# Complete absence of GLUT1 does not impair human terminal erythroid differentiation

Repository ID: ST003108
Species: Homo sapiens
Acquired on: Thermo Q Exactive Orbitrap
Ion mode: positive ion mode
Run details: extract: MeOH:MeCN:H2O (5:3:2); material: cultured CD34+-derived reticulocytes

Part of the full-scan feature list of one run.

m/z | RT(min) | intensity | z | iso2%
113.9640 | 0.30 | 9.2e5 | - | -
87.0811 | 0.39 | 8.3e5 | - | -
225.2047 | 0.53 | 3.2e5 | 1 | -
85.0892 | 0.53 | 7.2e6 | 1 | -
93.6024 | 0.53 | 4.5e6 | 1 | -
71.0738 | 0.53 | 1.9e6 | - | -
102.1156 | 0.53 | 1.5e6 | - | -
112.1124 | 0.54 | 7.0e6 | 1 | -
85.5910 | 0.54 | 8.6e5 | - | -
79.5870 | 0.54 | 5.8e5 | - | -
94.1041 | 0.54 | 5.0e5 | - | -
72.0816 | 0.55 | 1.4e6 | 1 | -
168.4444 | 0.56 | 2.4e6 | 3 | -
252.1628 | 0.56 | 1.3e6 | 2 | -
149.5973 | 0.56 | 4.4e5 | - | -
263.1461 | 0.56 | 4.0e5 | - | -
73.5326 | 0.56 | 8.5e6 | 1 | -
110.0091 | 0.56 | 8.5e6 | 1 | 15
82.5377 | 0.56 | 8.4e6 | 1 | -
128.0194 | 0.56 | 4.8e6 | 1 | 14
71.0300 | 0.56 | 4.3e6 | 1 | -
82.0145 | 0.56 | 3.7e6 | 1 | 14
151.0352 | 0.56 | 2.6e6 | 1 | 16
94.0457 | 0.56 | 1.9e6 | - | -
100.0249 | 0.56 | 1.4e6 | 1 | 13
83.5366 | 0.56 | 1.4e6 | - | -
74.5314 | 0.56 | 1.3e6 | - | -
74.0330 | 0.56 | 1.2e6 | - | -
111.0099 | 0.56 | 1.1e6 | 1 | -
83.0382 | 0.56 | 1.1e6 | - | -
131.1180 | 0.56 | 8.5e5 | 1 | -
72.0287 | 0.56 | 7.3e5 | - | -
126.5948 | 0.56 | 6.7e5 | - | -
123.0406 | 0.56 | 6.3e5 | 1 | 15
74.0343 | 0.56 | 5.8e5 | - | -
71.5304 | 0.56 | 5.6e5 | - | -
83.0395 | 0.56 | 5.1e5 | - | -
132.0768 | 0.56 | 5.0e5 | - | -
83.0153 | 0.56 | 4.3e5 | - | -
223.9888 | 0.56 | 4.2e5 | 1 | 22
241.9993 | 0.56 | 3.6e5 | 1 | 35
152.0360 | 0.56 | 3.3e5 | 1 | 16
84.0815 | 0.57 | 1.3e6 | 1 | 8
147.1127 | 0.58 | 1.9e6 | 1 | -
130.0863 | 0.58 | 1.6e6 | 1 | -
116.0709 | 0.58 | 5.6e5 | - | -
133.0972 | 0.58 | 4.8e5 | - | -
203.2228 | 0.58 | 3.4e7 | 1 | -
146.1651 | 0.58 | 1.3e7 | 1 | -
129.1387 | 0.58 | 9.2e6 | 1 | -
156.0767 | 0.58 | 2.4e6 | 1 | -
215.2229 | 0.58 | 2.2e6 | 1 | -
272.9440 | 0.58 | 8.6e5 | - | -
191.0765 | 0.58 | 8.1e5 | - | -
288.9178 | 0.58 | 6.8e5 | - | -
245.2334 | 0.58 | 5.8e5 | - | -
204.9568 | 0.58 | 4.5e5 | - | -
204.2202 | 0.58 | 4.5e5 | - | -
169.0946 | 0.58 | 4.1e5 | - | -
304.8918 | 0.58 | 3.8e5 | - | -
229.1545 | 0.58 | 3.7e5 | 1 | -
424.8925 | 0.58 | 3.2e5 | - | -
225.2047 | 0.58 | 3.1e5 | - | -
207.0504 | 0.59 | 4.9e5 | - | -
200.0404 | 0.59 | 4.3e5 | - | -
226.9512 | 0.59 | 1.1e7 | 1 | 1
158.9640 | 0.59 | 4.8e6 | - | -
378.8997 | 0.59 | 2.6e6 | 1 | 6
446.8870 | 0.59 | 2.2e6 | 1 | -
530.8484 | 0.59 | 1.3e6 | - | -
362.9257 | 0.59 | 1.0e6 | - | -
598.8356 | 0.59 | 1.0e6 | - | -
514.8745 | 0.59 | 1.0e6 | - | -
430.9131 | 0.59 | 9.8e5 | - | -
666.8227 | 0.59 | 7.8e5 | - | -
682.7967 | 0.59 | 7.8e5 | - | -
582.8617 | 0.59 | 7.6e5 | - | -
734.8099 | 0.59 | 7.0e5 | - | -
750.7840 | 0.59 | 6.7e5 | - | -
650.8489 | 0.59 | 6.0e5 | - | -
766.7579 | 0.59 | 5.7e5 | 1 | -
818.7711 | 0.59 | 5.5e5 | - | -
802.7973 | 0.59 | 5.4e5 | - | -
718.8361 | 0.59 | 5.0e5 | - | -
178.0585 | 0.59 | 4.5e5 | - | -
498.9004 | 0.59 | 4.4e5 | - | -
834.7455 | 0.59 | 4.3e5 | - | -
216.0144 | 0.59 | 4.3e5 | - | -
886.7587 | 0.59 | 3.7e5 | - | -
870.7846 | 0.59 | 3.6e5 | - | -
294.9385 | 0.59 | 3.4e5 | - | -
786.8230 | 0.59 | 3.4e5 | - | -
566.8878 | 0.59 | 3.4e5 | - | -
122.9247 | 0.60 | 2.4e7 | 1 | 15
242.9252 | 0.60 | 1.8e7 | 1 | 7
258.8991 | 0.60 | 1.5e7 | 1 | 15
90.9772 | 0.60 | 1.1e7 | 1 | -
274.8728 | 0.60 | 8.3e6 | 1 | 21
106.9510 | 0.60 | 5.7e6 | 1 | 8
189.1596 | 0.60 | 5.3e6 | 1 | -
174.9379 | 0.60 | 4.3e6 | 1 | 7
190.9117 | 0.60 | 4.2e6 | 1 | 15
394.8737 | 0.60 | 3.1e6 | 1 | 13
462.8608 | 0.60 | 2.8e6 | 1 | 13
478.8349 | 0.60 | 2.2e6 | - | -
410.8474 | 0.60 | 2.0e6 | - | -
206.8857 | 0.60 | 1.7e6 | - | -
326.8863 | 0.60 | 1.6e6 | - | -
310.9123 | 0.60 | 1.2e6 | - | -
290.8468 | 0.60 | 1.1e6 | - | -
342.8602 | 0.60 | 1.1e6 | - | -
546.8222 | 0.60 | 1.1e6 | - | -
614.8094 | 0.60 | 9.2e5 | - | -
494.8087 | 0.60 | 8.5e5 | - | -
426.8213 | 0.60 | 6.4e5 | - | -
562.7961 | 0.60 | 5.6e5 | - | -
630.7832 | 0.60 | 5.3e5 | - | -
698.7706 | 0.60 | 5.1e5 | - | -
638.9797 | 0.60 | 4.1e5 | - | -
654.9539 | 0.60 | 4.1e5 | - | -
480.8328 | 0.60 | 4.0e5 | - | -
412.8452 | 0.60 | 3.9e5 | - | -
208.8838 | 0.60 | 3.9e5 | - | -
292.8447 | 0.60 | 3.6e5 | - | -
358.8341 | 0.60 | 3.2e5 | - | -
435.0181 | 0.60 | 1.7e6 | - | -
450.9920 | 0.60 | 1.6e6 | - | -
419.0440 | 0.60 | 1.3e6 | - | -
135.9771 | 0.60 | 1.2e6 | - | -
123.5944 | 0.60 | 1.1e6 | 3 | -
271.9516 | 0.60 | 8.8e5 | - | -
503.0053 | 0.60 | 7.7e5 | - | -
287.9255 | 0.60 | 6.4e5 | - | -
518.9795 | 0.60 | 6.1e5 | - | -
570.9929 | 0.60 | 5.2e5 | - | -
586.9668 | 0.60 | 5.0e5 | - | -
466.9657 | 0.60 | 4.5e5 | - | -
487.0316 | 0.60 | 4.3e5 | - | -
299.0434 | 0.61 | 7.2e7 | 1 | 9
315.0173 | 0.61 | 3.0e7 | 1 | 17
112.8961 | 0.61 | 8.9e6 | - | -
367.0309 | 0.61 | 4.6e6 | 1 | 9
383.0046 | 0.61 | 3.9e6 | - | -
575.0978 | 0.61 | 3.1e6 | 1 | 19
351.0568 | 0.61 | 2.9e6 | 1 | -
248.8703 | 0.61 | 2.6e6 | - | -
114.8930 | 0.61 | 2.6e6 | - | -
232.8964 | 0.61 | 1.8e6 | - | -
151.9510 | 0.61 | 1.1e6 | - | -
591.0717 | 0.61 | 1.0e6 | - | -
120.0034 | 0.61 | 9.6e5 | - | -
246.1810 | 0.61 | 7.2e5 | 1 | -
284.1367 | 0.61 | 6.4e5 | - | -
385.0020 | 0.61 | 6.4e5 | - | -
116.8911 | 0.61 | 4.3e5 | - | -
165.9877 | 0.61 | 3.7e5 | - | -
342.9888 | 0.61 | 3.4e5 | - | -
149.9928 | 0.61 | 3.2e5 | - | -
277.0614 | 0.62 | 8.2e7 | 1 | 9
261.0876 | 0.62 | 7.9e7 | 1 | 5
283.0695 | 0.62 | 2.8e7 | 1 | 4
559.1239 | 0.62 | 4.2e6 | 1 | 13
207.0141 | 0.62 | 3.5e6 | 1 | 8
191.0401 | 0.62 | 3.0e6 | 1 | -
543.1500 | 0.62 | 2.7e6 | 1 | 7
521.1681 | 0.62 | 2.7e6 | 1 | 9
357.0019 | 0.62 | 2.4e6 | 1 | 35
280.0917 | 0.62 | 2.3e6 | - | -
296.0657 | 0.62 | 1.7e6 | - | -
372.9759 | 0.62 | 1.6e6 | - | -
341.0281 | 0.62 | 1.6e6 | - | -
222.9880 | 0.62 | 1.3e6 | - | -
374.9730 | 0.62 | 6.8e5 | - | -
451.1204 | 0.62 | 6.3e5 | - | -
216.0841 | 0.62 | 6.2e5 | - | -
467.0944 | 0.62 | 5.9e5 | - | -
343.0250 | 0.62 | 5.4e5 | - | -
265.1115 | 0.62 | 5.4e5 | - | -
179.1283 | 0.62 | 5.0e5 | - | -
803.2301 | 0.62 | 4.6e5 | - | -
388.9499 | 0.62 | 4.5e5 | - | -
134.0189 | 0.62 | 3.9e5 | - | -
287.2438 | 0.62 | 3.7e5 | - | -
176.0917 | 0.62 | 3.3e5 | - | -
691.0141 | 0.62 | 3.3e5 | - | -
225.0342 | 0.62 | 3.2e5 | - | -
619.0790 | 0.62 | 3.1e5 | - | -
239.1056 | 0.62 | 1.5e8 | 1 | 5
104.1073 | 0.62 | 1.1e8 | 1 | -
477.2042 | 0.62 | 1.3e7 | 1 | 8
499.1861 | 0.62 | 7.9e6 | 1 | 7
169.0583 | 0.62 | 6.7e6 | 1 | -
515.1602 | 0.62 | 4.5e6 | 1 | 16
385.1746 | 0.62 | 2.0e6 | 1 | -
76.0401 | 0.62 | 1.9e6 | - | -
737.2844 | 0.62 | 1.8e6 | - | -
537.1421 | 0.62 | 1.7e6 | 1 | 24
407.1566 | 0.62 | 9.5e5 | - | -
240.1040 | 0.62 | 9.3e5 | - | -
293.0563 | 0.62 | 8.4e5 | - | -
74.0972 | 0.62 | 6.6e5 | - | -
100.0398 | 0.62 | 6.1e5 | - | -
432.9317 | 0.62 | 5.9e5 | - | -
759.2658 | 0.62 | 5.4e5 | - | -
105.1045 | 0.62 | 4.2e5 | - | -
429.1386 | 0.62 | 3.9e5 | - | -
715.3023 | 0.62 | 3.9e5 | - | -
675.0410 | 0.62 | 3.4e5 | - | -
781.2485 | 0.62 | 3.4e5 | - | -
775.2399 | 0.62 | 3.1e5 | - | -
203.0523 | 0.63 | 5.4e7 | 1 | 1
130.0499 | 0.63 | 2.4e7 | 1 | 1
147.0763 | 0.63 | 2.1e7 | 1 | 1
219.0264 | 0.63 | 1.2e7 | 1 | 8
90.0556 | 0.63 | 9.3e6 | 1 | -
185.0322 | 0.63 | 7.8e6 | 1 | 7
148.0603 | 0.63 | 4.8e6 | 1 | -
96.9223 | 0.63 | 3.3e6 | - | -
84.0451 | 0.63 | 2.4e6 | - | -
120.0657 | 0.63 | 2.1e6 | - | -
80.9486 | 0.63 | 1.6e6 | - | -
151.0477 | 0.63 | 1.6e6 | - | -
134.0448 | 0.63 | 1.4e6 | - | -
102.0554 | 0.63 | 1.2e6 | - | -
255.1006 | 0.63 | 1.2e6 | 1 | -
152.0318 | 0.63 | 1.1e6 | - | -
441.1508 | 0.63 | 1.1e6 | 1 | -
414.9605 | 0.63 | 9.4e5 | - | -
98.9192 | 0.63 | 9.3e5 | - | -
258.1099 | 0.63 | 9.1e5 | - | -
106.0503 | 0.63 | 8.2e5 | - | -
430.9345 | 0.63 | 7.8e5 | - | -
184.0732 | 0.63 | 7.7e5 | - | -
82.9456 | 0.63 | 7.0e5 | - | -
101.0714 | 0.63 | 6.7e5 | - | -
170.0422 | 0.63 | 6.6e5 | - | -
88.0400 | 0.63 | 5.7e5 | - | -
416.9575 | 0.63 | 5.6e5 | - | -
133.0608 | 0.63 | 4.9e5 | - | -
192.0241 | 0.63 | 4.9e5 | - | -
74.0609 | 0.63 | 4.8e5 | - | -
150.1124 | 0.63 | 4.3e5 | - | -
398.9868 | 0.63 | 4.1e5 | - | -
392.9785 | 0.63 | 3.8e5 | - | -
490.8899 | 0.63 | 3.7e5 | - | -
264.9726 | 0.63 | 3.4e5 | - | -
488.8930 | 0.63 | 3.3e5 | - | -
381.0787 | 0.63 | 3.3e5 | - | -
155.0426 | 0.63 | 3.3e5 | - | -
178.0085 | 0.63 | 3.2e5 | - | -
167.0216 | 0.63 | 3.2e5 | - | -
377.0046 | 0.63 | 3.1e5 | - | -
162.1124 | 0.63 | 1.0e7 | 1 | -
383.1155 | 0.63 | 2.0e6 | 1 | -
205.0681 | 0.63 | 6.0e5 | - | -
170.8542 | 0.63 | 4.5e5 | - | -
253.0849 | 0.63 | 4.3e5 | - | -
207.9981 | 0.63 | 4.0e5 | - | -
212.8389 | 0.63 | 3.9e5 | - | -
419.0019 | 0.63 | 3.8e5 | - | -
191.1024 | 0.63 | 3.8e5 | - | -
214.8359 | 0.63 | 3.7e5 | - | -
172.8514 | 0.63 | 3.5e5 | - | -
365.1051 | 0.63 | 3.4e5 | - | -
263.0734 | 0.63 | 3.2e5 | - | -
463.1325 | 0.63 | 3.1e5 | - | -
132.0766 | 0.64 | 8.0e7 | 1 | -
129.0659 | 0.64 | 4.8e6 | 1 | -
118.0865 | 0.64 | 3.5e6 | 1 | -
370.1750 | 0.64 | 2.3e6 | 1 | -
170.0325 | 0.64 | 1.4e6 | 1 | 7
206.1518 | 0.64 | 8.5e5 | 2 | -
133.0738 | 0.64 | 8.1e5 | - | -
114.0665 | 0.64 | 7.8e5 | - | -
242.6416 | 0.64 | 7.1e5 | 2 | -
136.0481 | 0.64 | 5.5e5 | - | -
154.0586 | 0.64 | 5.5e5 | - | -
335.0943 | 0.64 | 3.1e5 | - | -
146.1174 | 0.64 | 1.4e7 | 1 | -
351.0683 | 0.64 | 4.2e5 | - | -
116.0709 | 0.65 | 1.3e7 | 1 | -
332.5613 | 0.65 | 1.1e6 | 2 | -
70.0660 | 0.65 | 9.9e5 | - | -
664.1154 | 0.65 | 6.6e5 | 1 | -
196.8778 | 0.65 | 5.3e5 | - | -
348.0698 | 0.65 | 1.2e6 | 1 | -
205.1183 | 0.65 | 7.9e5 | - | -
244.0788 | 0.65 | 5.7e5 | - | -
144.1019 | 0.65 | 4.6e5 | - | -
97.0289 | 0.65 | 4.5e5 | - | -
260.0527 | 0.65 | 4.0e5 | - | -
159.0627 | 0.66 | 1.7e6 | 1 | -
134.0270 | 0.66 | 5.4e5 | - | -
137.0809 | 0.66 | 4.7e5 | - | -
119.0705 | 0.66 | 4.0e5 | - | -
202.1799 | 0.66 | 8.3e7 | 1 | -
204.1228 | 0.66 | 7.5e7 | 1 | 1
308.0906 | 0.66 | 5.8e7 | 1 | 4
241.1545 | 0.66 | 1.6e7 | 1 | 1
330.0726 | 0.66 | 1.3e7 | 1 | 4
346.0466 | 0.66 | 1.1e7 | 1 | 10
229.1546 | 0.66 | 9.6e6 | 1 | -
307.0829 | 0.66 | 5.4e6 | 2 | -
192.1594 | 0.66 | 5.2e6 | 1 | -
246.2062 | 0.66 | 2.8e6 | 1 | -
179.0484 | 0.66 | 2.3e6 | - | -
546.1892 | 0.66 | 2.3e6 | 1 | -
368.0286 | 0.66 | 2.3e6 | 1 | 8
352.0546 | 0.66 | 2.1e6 | 1 | -
366.1326 | 0.66 | 1.8e6 | 1 | -
102.1282 | 0.66 | 1.6e6 | 1 | -
568.1713 | 0.66 | 1.3e6 | 1 | -
613.1586 | 0.66 | 1.2e6 | 1 | -
182.0812 | 0.66 | 1.2e6 | - | -
390.0104 | 0.66 | 1.1e6 | 1 | -
85.0291 | 0.66 | 9.9e5 | - | -
123.0555 | 0.66 | 8.4e5 | - | -
160.1331 | 0.66 | 8.1e5 | - | -
384.0024 | 0.66 | 8.0e5 | - | -
396.1431 | 0.66 | 7.5e5 | - | -
222.0848 | 0.66 | 6.8e5 | - | -
374.0366 | 0.66 | 6.8e5 | - | -
338.1011 | 0.66 | 6.4e5 | - | -
183.0764 | 0.66 | 6.2e5 | - | -
405.9843 | 0.66 | 6.2e5 | - | -
274.0918 | 0.66 | 6.0e5 | 1 | -
165.0546 | 0.66 | 5.8e5 | - | -
158.1540 | 0.66 | 5.7e5 | - | -
584.1450 | 0.66 | 5.7e5 | - | -
145.0495 | 0.66 | 5.6e5 | - | -
136.0757 | 0.66 | 5.5e5 | - | -
243.1828 | 0.66 | 5.4e5 | - | -
233.0587 | 0.66 | 5.3e5 | - | -
238.0587 | 0.66 | 5.3e5 | - | -
102.0918 | 0.66 | 5.0e5 | - | -
470.1435 | 0.66 | 4.5e5 | - | -
320.0906 | 0.66 | 4.4e5 | - | -
424.1013 | 0.66 | 4.3e5 | - | -
314.0840 | 0.66 | 4.2e5 | - | -
426.1535 | 0.66 | 4.1e5 | - | -
439.3292 | 0.66 | 4.0e5 | - | -
590.1532 | 0.66 | 3.8e5 | - | -
139.0502 | 0.66 | 3.7e5 | - | -
388.1148 | 0.66 | 3.6e5 | - | -
231.0974 | 0.66 | 3.6e5 | - | -
293.1903 | 0.66 | 3.6e5 | - | -
72.0816 | 0.66 | 3.4e5 | - | -
606.1268 | 0.66 | 3.4e5 | 1 | -
637.1567 | 0.66 | 3.4e5 | - | -
404.0884 | 0.66 | 3.3e5 | - | -
248.1491 | 0.66 | 3.3e5 | - | -
200.1028 | 0.66 | 3.2e5 | - | -
174.1489 | 0.66 | 3.1e5 | - | -
218.1386 | 0.67 | 2.3e6 | 1 | -
112.1125 | 0.67 | 2.3e6 | 1 | -
344.0585 | 0.67 | 1.6e6 | 1 | -
215.0161 | 0.67 | 1.2e6 | - | -
360.0324 | 0.67 | 9.6e5 | 1 | -
212.0430 | 0.67 | 8.9e5 | - | -
380.1483 | 0.67 | 6.6e5 | - | -
382.0143 | 0.67 | 3.4e5 | - | -
252.9719 | 0.67 | 3.1e5 | - | -
98.9847 | 0.68 | 6.2e6 | - | -
180.9038 | 0.69 | 6.4e5 | - | -
142.9481 | 0.69 | 5.2e5 | - | -
158.9220 | 0.69 | 4.5e5 | - | -
164.9300 | 0.69 | 3.8e5 | - | -
113.0713 | 0.70 | 3.6e5 | - | -
308.0905 | 0.79 | 1.3e7 | 1 | 4
179.0484 | 0.79 | 4.9e5 | 1 | 5
613.1584 | 0.82 | 3.9e5 | 1 | -
307.0828 | 0.82 | 2.8e6 | 2 | -
424.1013 | 0.86 | 4.1e5 | 1 | 4
182.0811 | 0.92 | 5.9e5 | 1 | -
360.0321 | 0.94 | 7.3e5 | - | -
366.1324 | 0.98 | 1.3e6 | 1 | 3
87.0811 | 0.99 | 8.4e5 | 1 | -
286.0552 | 0.99 | 6.9e5 | 1 | -
344.0583 | 1.00 | 2.5e6 | 1 | 2
304.0657 | 1.00 | 2.1e6 | 1 | 2
241.1543 | 1.00 | 1.4e6 | 1 | -
276.0710 | 1.00 | 6.5e5 | 1 | -
194.0446 | 1.00 | 3.1e5 | 1 | -
322.0762 | 1.00 | 1.1e7 | 1 | 2
665.1272 | 1.00 | 4.5e5 | 1 | -
258.0605 | 1.00 | 3.7e5 | 1 | -
86.0971 | 1.01 | 3.4e5 | 1 | -
132.1019 | 1.02 | 6.1e5 | 1 | -
218.1385 | 1.08 | 1.0e6 | 1 | -
173.0783 | 1.12 | 3.2e5 | 1 | 9
140.0817 | 1.20 | 4.1e5 | - | -
141.9585 | 1.22 | 5.5e5 | - | -
380.1481 | 1.38 | 6.7e5 | 1 | 4
166.0862 | 1.42 | 3.6e5 | 1 | -
120.0810 | 1.43 | 3.5e5 | 1 | -
141.1133 | 1.49 | 2.0e6 | 1 | -
158.9613 | 1.60 | 3.8e5 | - | -
194.1176 | 1.65 | 3.2e5 | - | -
220.1179 | 1.66 | 2.8e6 | 1 | -
195.1226 | 1.66 | 1.6e6 | 1 | -
